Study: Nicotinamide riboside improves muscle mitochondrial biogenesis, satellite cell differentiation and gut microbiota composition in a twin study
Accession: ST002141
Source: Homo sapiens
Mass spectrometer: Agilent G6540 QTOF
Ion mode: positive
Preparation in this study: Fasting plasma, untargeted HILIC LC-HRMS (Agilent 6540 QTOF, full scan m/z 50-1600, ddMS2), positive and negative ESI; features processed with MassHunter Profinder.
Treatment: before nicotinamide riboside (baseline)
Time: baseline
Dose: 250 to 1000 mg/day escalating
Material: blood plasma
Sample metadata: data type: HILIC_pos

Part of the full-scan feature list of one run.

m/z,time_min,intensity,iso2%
396.360,2.07,3.7e2,-
961.626,2.08,1.1e3,38
518.264,2.08,1.0e3,-
180.103,2.08,8.2e2,-
980.581,2.08,6.9e2,-
198.159,2.08,5.7e2,-
536.337,2.08,5.6e2,-
672.290,2.08,4.9e2,-
170.130,2.08,4.1e2,-
981.593,2.09,1.7e3,-
303.075,2.09,1.5e3,-
301.139,2.09,1.5e3,-
112.050,2.09,9.2e2,-
1001.561,2.09,8.7e2,-
130.050,2.09,8.7e2,-
960.614,2.09,6.8e2,-
358.096,2.09,6.5e2,-
242.219,2.09,4.8e2,-
569.193,2.09,4.8e2,-
566.570,2.09,4.0e2,-
322.286,2.10,7.2e2,-
536.330,2.10,6.5e2,-
195.185,2.10,5.8e2,-
538.229,2.10,5.1e2,-
679.506,2.10,5.0e2,-
410.347,2.10,4.3e2,-
313.328,2.10,4.1e2,-
199.133,2.11,6.4e2,-
422.349,2.11,4.9e2,-
394.314,2.11,4.5e2,-
162.128,2.12,4.5e2,-
251.185,2.12,4.1e2,-
126.066,2.13,1.2e3,-
123.055,2.13,5.5e2,-
174.125,2.13,5.0e2,-
528.429,2.13,4.2e2,-
656.307,2.13,3.9e2,-
195.123,2.14,1.9e3,-
227.171,2.14,1.4e3,-
146.117,2.14,1.2e3,-
333.299,2.14,9.5e2,-
468.309,2.14,8.8e2,-
567.181,2.14,7.3e2,-
274.166,2.14,7.3e2,-
237.234,2.14,6.5e2,-
242.222,2.14,5.5e2,-
462.315,2.14,4.4e2,-
349.246,2.14,3.8e2,-
510.322,2.14,3.8e2,-
336.313,2.15,9.5e2,-
333.144,2.15,6.7e2,-
363.308,2.15,6.3e2,-
460.283,2.15,5.4e2,-
155.118,2.15,5.1e2,-
234.098,2.15,4.4e2,-
194.118,2.16,2.0e3,-
577.211,2.16,8.7e2,-
337.273,2.16,8.2e2,-
999.540,2.16,7.7e2,-
518.320,2.16,7.0e2,-
223.218,2.16,4.7e2,-
1008.489,2.16,4.1e2,-
516.248,2.17,2.1e3,-
166.075,2.17,5.9e2,-
538.233,2.17,5.1e2,-
498.398,2.17,5.0e2,-
59.060,2.17,4.9e2,-
89.059,2.17,4.6e2,-
213.138,2.17,4.6e2,-
453.348,2.17,4.2e2,-
953.558,2.18,9.6e2,-
357.690,2.18,6.3e2,-
523.354,2.18,5.2e2,-
211.145,2.18,5.1e2,-
975.538,2.18,4.8e2,-
334.136,2.18,4.8e2,-
542.323,2.18,4.4e2,-
931.578,2.19,1.6e3,-
144.102,2.19,1.5e3,-
697.338,2.19,1.0e3,-
245.187,2.20,1.7e3,-
395.356,2.21,1.3e3,-
266.222,2.21,8.3e2,-
929.563,2.21,7.6e2,-
907.577,2.21,7.4e2,-
318.181,2.21,6.9e2,-
492.248,2.21,6.7e2,-
708.493,2.21,4.5e2,-
498.259,2.22,1.8e3,-
193.143,2.22,5.7e2,-
440.358,2.22,5.5e2,-
538.539,2.22,4.9e2,-
334.304,2.22,4.5e2,-
202.180,2.22,4.2e2,-
382.378,2.23,5.3e2,-
154.097,2.23,5.1e2,-
256.173,2.23,4.1e2,-
806.561,2.23,3.8e2,-
213.144,2.24,4.7e2,-
85.028,2.24,4.2e2,-
454.372,2.24,3.8e2,-
308.294,2.25,1.8e3,-
200.139,2.25,1.1e3,-
199.129,2.25,8.1e2,-
226.179,2.25,7.7e2,-
159.067,2.25,4.1e2,-
515.412,2.25,3.9e2,-
761.585,2.25,3.8e2,-
385.350,2.26,7.7e2,-
480.309,2.26,7.0e2,-
496.242,2.26,4.7e2,-
644.494,2.27,7.3e2,-
195.148,2.27,5.8e2,-
306.277,2.27,5.3e2,-
659.513,2.27,4.4e2,-
299.139,2.28,9.7e2,-
296.150,2.29,9.2e2,-
129.103,2.29,9.0e2,-
363.310,2.29,8.7e2,-
168.122,2.29,7.4e2,-
351.330,2.29,6.5e2,-
171.147,2.29,4.3e2,-
359.126,2.30,7.5e2,-
302.195,2.30,4.9e2,-
396.353,2.30,4.8e2,-
358.091,2.30,4.1e2,-
185.164,2.30,4.0e2,-
364.144,2.31,4.2e2,-
257.224,2.32,4.9e2,-
214.179,2.32,4.4e2,-
364.140,2.32,3.9e2,-
466.297,2.33,4.2e2,-
312.326,2.34,1.1e3,-
760.588,2.34,7.1e2,-
136.050,2.34,6.0e2,-
679.514,2.34,5.5e2,-
340.352,2.34,5.3e2,-
272.235,2.34,5.2e2,-
116.081,2.34,5.1e2,-
484.304,2.34,4.7e2,-
601.471,2.34,4.3e2,-
322.284,2.35,7.6e2,-
171.149,2.35,5.8e2,-
365.343,2.35,5.2e2,-
243.137,2.35,4.9e2,-
498.400,2.35,4.8e2,-
214.182,2.35,3.8e2,-
105.954,2.36,2.0e3,-
425.366,2.36,8.9e2,-
428.383,2.36,6.1e2,-
364.309,2.36,5.2e2,-
244.191,2.37,1.3e3,-
521.272,2.37,8.9e2,-
707.491,2.37,7.3e2,-
210.160,2.37,7.0e2,-
372.273,2.37,4.8e2,-
111.092,2.37,4.0e2,-
115.086,2.38,4.0e2,-
289.292,2.39,7.1e2,-
158.068,2.39,4.8e2,-
325.200,2.39,3.8e2,-
109.076,2.40,6.0e2,-
354.338,2.40,4.5e2,-
334.304,2.40,3.7e2,-
158.964,2.41,5.6e2,-
672.526,2.41,4.5e2,-
453.397,2.42,8.8e2,-
388.259,2.42,7.3e2,-
732.547,2.42,4.0e2,-
645.497,2.42,3.9e2,-
212.143,2.43,1.1e3,-
185.164,2.43,5.3e2,-
156.103,2.43,5.2e2,-
227.170,2.44,1.0e3,-
513.418,2.44,8.0e2,-
391.285,2.44,7.9e2,-
784.586,2.44,5.4e2,-
312.159,2.44,5.0e2,-
136.050,2.44,4.5e2,-
300.199,2.44,4.1e2,-
62.929,2.44,4.1e2,-
523.288,2.45,1.1e3,-
122.054,2.45,9.6e2,-
243.207,2.45,6.6e2,-
746.562,2.45,6.1e2,-
472.375,2.45,3.9e2,-
146.117,2.46,1.4e3,-
358.095,2.46,7.7e2,-
484.381,2.46,3.9e2,-
326.146,2.47,8.1e2,-
565.566,2.47,7.1e2,-
256.175,2.47,4.6e2,-
601.467,2.47,4.4e2,-
628.498,2.48,6.9e2,-
251.185,2.48,5.6e2,-
199.129,2.49,9.7e2,-
208.169,2.49,4.8e2,-
440.381,2.49,4.7e2,-
518.321,2.49,4.0e2,-
235.132,2.49,4.0e2,-
222.112,2.49,4.0e2,-
309.294,2.51,4.8e2,-
384.347,2.52,1.5e3,-
497.424,2.52,7.8e2,-
333.300,2.52,7.2e2,-
708.499,2.52,6.5e2,-
195.183,2.52,5.2e2,-
396.353,2.52,4.1e2,-
133.076,2.52,3.8e2,-
439.382,2.53,1.5e3,-
229.199,2.53,5.7e2,-
250.177,2.53,5.3e2,-
528.438,2.53,5.0e2,-
347.318,2.54,4.7e2,-
206.191,2.54,4.5e2,-
280.240,2.54,4.4e2,-
224.129,2.54,4.0e2,-
496.420,2.55,2.1e3,-
260.150,2.55,1.6e3,-
168.124,2.55,7.2e2,-
156.113,2.55,3.9e2,-
679.507,2.56,4.8e2,-
145.097,2.56,4.8e2,-
147.983,2.56,4.4e2,-
170.127,2.56,4.4e2,-
174.125,2.56,4.0e2,-
181.170,2.56,3.7e2,-
277.191,2.57,6.3e2,-
346.130,2.57,4.4e2,-
786.597,2.57,3.7e2,-
279.167,2.58,7.3e2,-
312.154,2.58,5.1e2,-
214.180,2.58,4.6e2,-
334.304,2.58,4.3e2,-
131.162,2.58,4.0e2,-
142.096,2.58,4.0e2,-
161.137,2.59,4.6e2,-
227.174,2.60,1.3e3,-
359.124,2.60,7.1e2,-
243.134,2.60,5.7e2,-
90.934,2.60,5.6e2,-
172.133,2.60,4.6e2,-
119.089,2.61,8.1e2,-
354.339,2.61,4.3e2,-
325.199,2.61,3.7e2,-
190.050,2.62,1.2e3,-
262.253,2.62,6.6e2,-
174.998,2.62,4.8e2,-
409.376,2.62,4.5e2,-
223.218,2.62,4.1e2,-
203.065,2.63,7.7e2,-
158.153,2.63,6.6e2,-
528.411,2.63,3.9e2,-
146.117,2.64,1.8e3,-
213.139,2.64,5.5e2,-
659.509,2.64,4.6e2,-
498.401,2.64,4.5e2,-
198.158,2.64,4.0e2,-
276.196,2.65,1.1e3,-
231.083,2.65,6.8e2,-
251.155,2.65,5.8e2,-
237.232,2.65,4.9e2,-
250.179,2.65,4.8e2,-
272.235,2.65,4.6e2,-
283.176,2.65,4.1e2,-
74.096,2.66,5.9e2,-
203.139,2.66,5.6e2,-
210.159,2.66,5.2e2,-
239.149,2.67,9.9e2,-
234.222,2.67,4.6e2,-
206.189,2.67,4.2e2,-
299.139,2.68,1.1e3,-
316.322,2.68,6.4e2,-
62.929,2.68,4.8e2,-
572.460,2.68,4.2e2,-
189.123,2.68,4.1e2,-
266.222,2.69,7.7e2,-
422.345,2.69,6.5e2,-
309.298,2.69,5.4e2,-
185.165,2.69,4.0e2,-
59.060,2.70,5.0e2,-
782.567,2.70,4.8e2,-
114.054,2.71,9.5e2,-
425.366,2.71,8.2e2,-
156.112,2.71,4.9e2,-
537.535,2.72,1.0e3,-
274.016,2.72,5.2e2,-
288.228,2.72,4.3e2,-
344.227,2.72,4.1e2,-
645.497,2.72,3.8e2,-
227.171,2.73,1.0e3,-
192.102,2.73,4.8e2,-
262.253,2.73,4.8e2,-
672.518,2.73,4.4e2,-
202.180,2.73,4.1e2,-
208.167,2.73,3.8e2,-
157.170,2.74,4.1e2,-
109.076,2.75,7.8e2,-
585.476,2.75,6.5e2,-
386.123,2.75,4.8e2,-
665.461,2.75,4.3e2,-
122.081,2.76,1.3e3,-
760.581,2.76,6.2e2,-
524.370,2.76,5.0e2,-
290.285,2.76,4.3e2,-
224.131,2.76,4.2e2,-
312.155,2.76,4.0e2,-
369.347,2.76,3.7e2,-
364.196,2.77,8.8e2,-
318.191,2.77,6.0e2,-
651.534,2.77,5.6e2,-
137.046,2.77,4.5e2,-
155.118,2.77,3.7e2,-
410.350,2.78,5.1e2,-
409.376,2.78,4.8e2,-
491.211,2.78,4.1e2,-
512.188,2.79,7.6e2,-
234.220,2.79,5.5e2,-
759.576,2.79,3.9e2,-
227.175,2.80,9.9e2,-
347.317,2.80,4.4e2,-
223.214,2.80,4.3e2,-
146.118,2.81,1.2e3,-
490.206,2.81,9.2e2,-
285.298,2.81,8.5e2,-
226.182,2.81,6.5e2,-
195.185,2.81,5.5e2,-
164.128,2.81,4.4e2,-
887.566,2.82,1.3e3,-
931.528,2.82,1.1e3,-
933.541,2.82,5.1e2,-
195.150,2.82,4.4e2,-
79.990,2.82,4.1e2,-
300.200,2.82,4.0e2,-
158.117,2.83,1.6e3,-
659.512,2.83,5.0e2,-
172.098,2.83,4.9e2,-
197.130,2.83,4.7e2,-
242.222,2.84,6.5e2,-
171.148,2.84,4.9e2,-
145.097,2.84,3.9e2,-
907.531,2.84,3.9e2,-
167.073,2.85,9.0e2,-
336.317,2.85,8.2e2,-
213.196,2.85,7.8e2,-
932.531,2.85,7.5e2,-
351.329,2.85,7.3e2,-
272.233,2.85,6.0e2,-
364.309,2.85,4.6e2,-
114.091,2.85,4.2e2,-
672.525,2.85,4.1e2,-
625.521,2.86,8.7e2,-
218.139,2.87,4.3e2,-
688.520,2.87,4.0e2,-
358.092,2.88,6.9e2,-
679.512,2.88,4.7e2,-
145.985,2.89,7.5e2,-
365.345,2.89,6.1e2,-
251.183,2.89,4.3e2,-
181.169,2.89,4.1e2,-
206.190,2.89,4.0e2,-
498.402,2.89,3.9e2,-
522.173,2.90,7.7e2,-
541.449,2.90,7.4e2,-
141.102,2.90,4.3e2,-
243.287,2.91,1.2e3,-
628.499,2.92,7.2e2,-
644.490,2.92,6.4e2,-
199.180,2.92,6.3e2,-
272.235,2.92,5.6e2,-
210.161,2.92,4.9e2,-
309.299,2.92,4.8e2,-
623.504,2.92,4.5e2,-
334.307,2.92,3.8e2,-
226.180,2.93,7.4e2,-
243.207,2.94,4.9e2,-
881.513,2.95,1.4e3,-
903.496,2.95,7.2e2,-
347.317,2.95,4.2e2,-
325.201,2.95,4.0e2,-
454.377,2.95,3.8e2,-
629.547,2.96,6.9e2,-
166.086,2.96,6.3e2,-
157.170,2.96,5.1e2,-
354.341,2.96,4.3e2,-
336.314,2.97,1.0e3,-
859.534,2.97,4.8e2,-
131.162,2.97,4.2e2,-
62.929,2.97,3.8e2,-
289.292,2.98,5.0e2,-
262.252,2.98,4.0e2,-
213.200,2.98,3.9e2,-
125.107,2.99,2.1e3,-
334.300,2.99,4.2e2,-
440.382,2.99,4.0e2,-
498.405,2.99,3.9e2,-
333.299,3.00,8.1e2,-
168.122,3.00,6.9e2,-
347.311,3.00,4.7e2,-
181.134,3.01,5.9e2,-
